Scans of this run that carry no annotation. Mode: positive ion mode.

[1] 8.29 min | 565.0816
371.056 = 10000, 195.037 = 2445
329.008 = 1415, 565.087 = 809
310.998 = 533, 268.951 = 349
116.969 = 335, 353.045 = 269
295.001 = 110

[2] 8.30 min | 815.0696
603.031 = 10000, 621.042 = 9873
797.058 = 6401, 427.012 = 5732
815.074 = 5161, 796.700 = 2319
184.074 = 2250, 324.910 = 1045
634.643 = 961, 633.645 = 812

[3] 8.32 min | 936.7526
878.701 = 10000, 851.702 = 2754
936.763 = 955, 184.073 = 866
792.625 = 854, 815.599 = 246
876.606 = 230, 668.632 = 223
874.684 = 166, 691.592 = 106

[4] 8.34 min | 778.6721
743.625 = 10000, 778.667 = 8691
761.648 = 2795, 473.328 = 2578
479.372 = 1702, 461.296 = 1289
505.389 = 1013, 725.618 = 1011
221.046 = 925, 595.472 = 916

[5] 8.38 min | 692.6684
692.665 = 10000, 59.066 = 781
59.072 = 177

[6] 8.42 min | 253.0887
195.036 = 10000, 116.969 = 7754
59.064 = 4507, 253.091 = 963
134.980 = 646, 114.953 = 329
88.937 = 296, 152.990 = 254

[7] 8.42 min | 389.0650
195.036 = 10000, 116.969 = 3257
371.055 = 1635, 389.066 = 542
134.978 = 486, 152.989 = 238
329.009 = 147

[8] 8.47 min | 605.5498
264.268 = 10000, 605.546 = 9925
265.272 = 7308, 236.237 = 3020
587.600 = 2645, 237.241 = 2061
283.284 = 1272, 575.594 = 1246
282.281 = 1215, 253.273 = 940

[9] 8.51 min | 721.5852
721.593 = 10000, 59.069 = 3135
671.638 = 2758, 580.536 = 2562
451.219 = 2260, 671.599 = 1838
661.508 = 1825, 623.521 = 1771
142.951 = 1696, 580.559 = 854

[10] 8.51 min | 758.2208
758.221 = 10000, 281.051 = 1782
503.107 = 1488, 429.089 = 1092
341.019 = 902, 355.070 = 598
415.037 = 575, 221.085 = 374
147.066 = 197, 207.033 = 155

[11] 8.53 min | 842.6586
842.662 = 10000, 195.036 = 8896
184.072 = 1050, 116.970 = 555
648.638 = 302, 782.578 = 224
670.615 = 199, 630.613 = 197
262.255 = 168, 722.484 = 155

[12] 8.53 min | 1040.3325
1040.334 = 10000, 963.253 = 1948
429.086 = 1885, 355.071 = 1505
281.052 = 1188, 445.119 = 1081
371.098 = 889, 503.109 = 776
963.215 = 768, 445.142 = 630

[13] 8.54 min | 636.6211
618.618 = 10000, 278.285 = 4163
296.295 = 895, 266.285 = 548
600.602 = 399, 441.976 = 309
600.627 = 270, 340.363 = 136
278.800 = 123

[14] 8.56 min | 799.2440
411.047 = 10000, 217.018 = 5244
605.073 = 3555, 587.053 = 1769
799.245 = 1366, 781.078 = 608
393.036 = 251, 605.029 = 199
781.111 = 184, 59.064 = 133

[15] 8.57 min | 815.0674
603.030 = 10000, 621.041 = 9331
797.058 = 7158, 427.012 = 5913
815.069 = 4812, 445.023 = 575
324.906 = 257, 601.118 = 220
184.069 = 192, 232.981 = 158

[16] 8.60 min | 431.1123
237.083 = 10000, 195.036 = 6411
116.968 = 2045, 431.111 = 737
134.978 = 359, 152.989 = 191

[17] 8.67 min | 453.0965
259.065 = 10000, 217.019 = 3987
453.093 = 2295, 258.251 = 150
114.910 = 133

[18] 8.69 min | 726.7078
726.710 = 10000, 611.527 = 2329
308.295 = 2309, 310.307 = 2247
543.509 = 2197, 685.445 = 2159
667.481 = 1724, 59.064 = 1598
369.348 = 905, 658.611 = 806

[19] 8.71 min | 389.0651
195.036 = 10000, 116.969 = 3367
371.054 = 1602, 389.065 = 531
134.979 = 424, 152.989 = 275
329.007 = 162

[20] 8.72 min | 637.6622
619.622 = 10000, 264.268 = 1332
265.271 = 1224, 250.252 = 853
251.256 = 652, 601.611 = 575
618.616 = 182, 268.263 = 179
282.278 = 152, 252.266 = 146

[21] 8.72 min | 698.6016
369.351 = 10000, 663.564 = 922
370.357 = 669, 371.352 = 643
233.225 = 583, 243.213 = 484
663.580 = 369, 287.271 = 364
109.105 = 349, 563.495 = 340

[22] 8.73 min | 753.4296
753.440 = 10000, 580.537 = 1669
361.388 = 940, 361.271 = 627
455.009 = 422, 339.996 = 365
310.306 = 174

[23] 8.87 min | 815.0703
603.030 = 10000, 621.038 = 9229
797.056 = 6362, 427.013 = 6006
815.068 = 4827, 324.906 = 447
445.016 = 379, 560.980 = 302
602.991 = 206, 184.073 = 191

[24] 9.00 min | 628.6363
628.640 = 10000, 278.283 = 4773
369.347 = 1616, 278.295 = 1466
596.458 = 257

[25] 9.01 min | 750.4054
709.382 = 10000, 750.404 = 1865
647.455 = 1628, 441.294 = 409
693.343 = 390, 347.171 = 184
591.398 = 180, 647.483 = 151
147.116 = 123, 707.158 = 118

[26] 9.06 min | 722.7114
722.712 = 10000, 59.064 = 1219
646.641 = 436, 720.198 = 147
664.694 = 141, 646.653 = 105
664.658 = 88, 452.223 = 88
705.514 = 73, 278.311 = 69

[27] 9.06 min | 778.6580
743.622 = 10000, 778.655 = 7749
473.333 = 4099, 221.047 = 2043
725.612 = 801, 760.642 = 708
761.638 = 673, 713.582 = 637
701.586 = 583, 461.297 = 512

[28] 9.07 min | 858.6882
195.035 = 10000, 184.074 = 6420
116.969 = 755, 763.533 = 691
646.659 = 604, 793.578 = 493
547.469 = 468, 856.035 = 439
781.552 = 349, 763.495 = 311

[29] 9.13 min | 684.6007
411.342 = 10000, 684.594 = 5092
467.422 = 3912, 551.495 = 3720
439.375 = 3271, 580.535 = 2617
369.349 = 2130, 551.513 = 2019
523.467 = 1553, 387.358 = 1069

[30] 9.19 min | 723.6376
723.640 = 10000, 59.064 = 1434
663.455 = 1345, 607.398 = 234
452.221 = 155, 540.473 = 85
495.262 = 81, 721.348 = 78
551.315 = 77, 309.045 = 77

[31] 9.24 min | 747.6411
747.631 = 10000, 687.563 = 1897
59.063 = 1038, 689.612 = 539
184.075 = 448, 369.350 = 350
343.218 = 296, 687.479 = 179
745.299 = 124, 689.549 = 120

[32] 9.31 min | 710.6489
437.356 = 10000, 551.505 = 9590
692.686 = 8388, 551.525 = 5381
342.227 = 4421, 369.346 = 4022
342.213 = 3685, 413.374 = 2227
339.287 = 2201, 325.319 = 2156

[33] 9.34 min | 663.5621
663.567 = 10000, 495.263 = 3110
551.331 = 2302, 369.350 = 2074
295.224 = 1387, 607.388 = 1283
439.198 = 637, 607.416 = 499
383.151 = 317, 277.218 = 202

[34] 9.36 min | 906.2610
906.258 = 10000, 893.725 = 3059
429.086 = 2417, 355.070 = 1190
281.053 = 682, 341.016 = 579
221.091 = 259, 295.102 = 250
400.975 = 116, 903.404 = 87

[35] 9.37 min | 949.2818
949.280 = 10000, 59.064 = 601

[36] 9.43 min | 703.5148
703.518 = 10000, 509.295 = 2151
184.073 = 1537, 662.560 = 1422
421.259 = 1021, 265.244 = 675
385.244 = 651, 347.263 = 643
263.238 = 627, 405.273 = 473

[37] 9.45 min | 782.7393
782.739 = 10000, 184.073 = 6406
264.268 = 1971, 502.497 = 1428
723.491 = 1332, 523.473 = 1039
599.502 = 734, 551.502 = 711
747.615 = 483, 780.071 = 430

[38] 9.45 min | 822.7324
822.730 = 10000, 542.492 = 363
745.624 = 255, 184.073 = 244
805.683 = 229, 774.545 = 225
787.662 = 153, 820.131 = 114
540.471 = 108, 566.493 = 103

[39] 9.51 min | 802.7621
802.763 = 10000, 520.508 = 2352
522.523 = 1842, 784.756 = 1752
538.517 = 813, 184.074 = 782
784.591 = 699, 601.514 = 578
505.425 = 556, 507.438 = 492

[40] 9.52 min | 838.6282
838.626 = 10000, 761.507 = 4042
773.542 = 3322, 791.552 = 2021
565.481 = 917, 599.500 = 891
803.594 = 766, 601.519 = 656
779.608 = 580, 573.491 = 452

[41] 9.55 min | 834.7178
575.503 = 10000, 834.714 = 7256
603.536 = 2539, 549.486 = 778
547.473 = 735, 817.694 = 573
577.520 = 423, 184.070 = 307
561.448 = 305, 573.701 = 189

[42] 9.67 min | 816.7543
519.441 = 10000, 599.503 = 6529
521.457 = 4498, 799.681 = 4146
545.456 = 3341, 571.472 = 2673
517.424 = 2327, 573.487 = 2271
601.518 = 1806, 547.473 = 989

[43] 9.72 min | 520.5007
264.268 = 10000, 282.281 = 2462
502.496 = 1456, 264.291 = 1035
252.274 = 749, 490.496 = 677
236.234 = 607, 184.076 = 484
490.533 = 452, 195.037 = 391

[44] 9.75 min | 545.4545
545.453 = 10000, 263.253 = 772
173.133 = 626, 285.239 = 603
121.103 = 393, 109.104 = 373
107.103 = 246, 211.211 = 173
195.036 = 166, 163.153 = 152

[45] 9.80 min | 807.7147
807.718 = 10000, 547.471 = 2430
521.459 = 2114, 575.504 = 1775
493.425 = 1444, 184.072 = 1419
549.483 = 849, 495.445 = 796
59.064 = 519, 519.448 = 518

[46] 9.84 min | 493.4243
493.423 = 10000, 195.042 = 775
211.212 = 537, 491.860 = 410
412.086 = 375, 238.998 = 286
166.075 = 238, 433.019 = 192
69.073 = 154

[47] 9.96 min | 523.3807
523.374 = 10000, 197.083 = 3350
454.971 = 2457, 505.369 = 1780
195.034 = 1207, 287.219 = 488
229.194 = 218

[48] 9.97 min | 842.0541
629.998 = 10000, 237.239 = 4817
827.718 = 4124, 560.569 = 4009
571.478 = 3739, 824.040 = 3365
648.050 = 2654, 580.523 = 2511
587.971 = 1895, 559.564 = 1849

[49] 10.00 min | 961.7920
876.715 = 10000, 961.797 = 9014
901.735 = 587, 59.064 = 433
926.793 = 222, 621.485 = 213
949.736 = 200, 958.628 = 151
958.683 = 151, 944.808 = 150

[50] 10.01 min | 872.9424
575.496 = 10000, 855.735 = 9108
574.492 = 7978, 599.496 = 6671
577.510 = 6242, 576.507 = 5697
601.510 = 4879, 598.492 = 4835
573.485 = 4080, 600.507 = 3758

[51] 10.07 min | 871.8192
576.508 = 10000, 854.734 = 8065
598.493 = 7696, 574.492 = 6854
575.504 = 5353, 573.489 = 3748
597.489 = 3469, 600.508 = 3398
550.492 = 2960, 572.477 = 2338

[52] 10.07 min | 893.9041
576.507 = 10000, 574.496 = 7228
598.489 = 6223, 575.504 = 5466
828.660 = 4937, 550.492 = 3793
858.720 = 3705, 600.506 = 3564
597.487 = 3426, 854.747 = 3388

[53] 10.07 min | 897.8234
600.507 = 10000, 880.748 = 9245
602.522 = 7946, 598.492 = 6774
599.504 = 5790, 601.519 = 4424
597.488 = 3654, 862.737 = 1257
624.507 = 992, 576.507 = 991

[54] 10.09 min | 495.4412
495.442 = 10000, 259.066 = 3579
211.209 = 1122, 123.129 = 856
217.016 = 379, 95.084 = 125

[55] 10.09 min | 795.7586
522.459 = 10000, 550.490 = 9191
496.445 = 7528, 521.454 = 5731
578.521 = 4917, 495.439 = 4591
524.475 = 4495, 549.488 = 3823
523.471 = 2430, 577.519 = 1549

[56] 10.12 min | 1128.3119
1128.315 = 10000, 355.071 = 1364
429.088 = 1196, 281.049 = 443
503.102 = 418, 341.019 = 389
1111.316 = 285, 221.083 = 252
1111.264 = 214, 369.120 = 176

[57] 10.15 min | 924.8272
907.767 = 10000, 603.526 = 9088
602.522 = 8809, 627.527 = 5317
625.512 = 5173, 601.517 = 5004
626.523 = 4692, 651.527 = 2762
624.505 = 2745, 576.507 = 2411

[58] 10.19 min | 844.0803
826.031 = 10000, 586.587 = 6319
368.416 = 5008, 263.256 = 2117

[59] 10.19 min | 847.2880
573.486 = 10000, 549.488 = 9221
575.504 = 7063, 547.474 = 5059
601.519 = 3571, 551.504 = 1913
829.726 = 1534, 577.519 = 955
574.492 = 727, 550.490 = 617

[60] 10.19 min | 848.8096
575.495 = 10000, 551.495 = 7455
574.491 = 7162, 550.490 = 6679
577.510 = 6216, 576.507 = 5758
549.483 = 5733, 603.525 = 3527
548.476 = 3237, 831.736 = 2663

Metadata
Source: Homo sapiens
Material: plasma
Method: QTOF positive mode
Project: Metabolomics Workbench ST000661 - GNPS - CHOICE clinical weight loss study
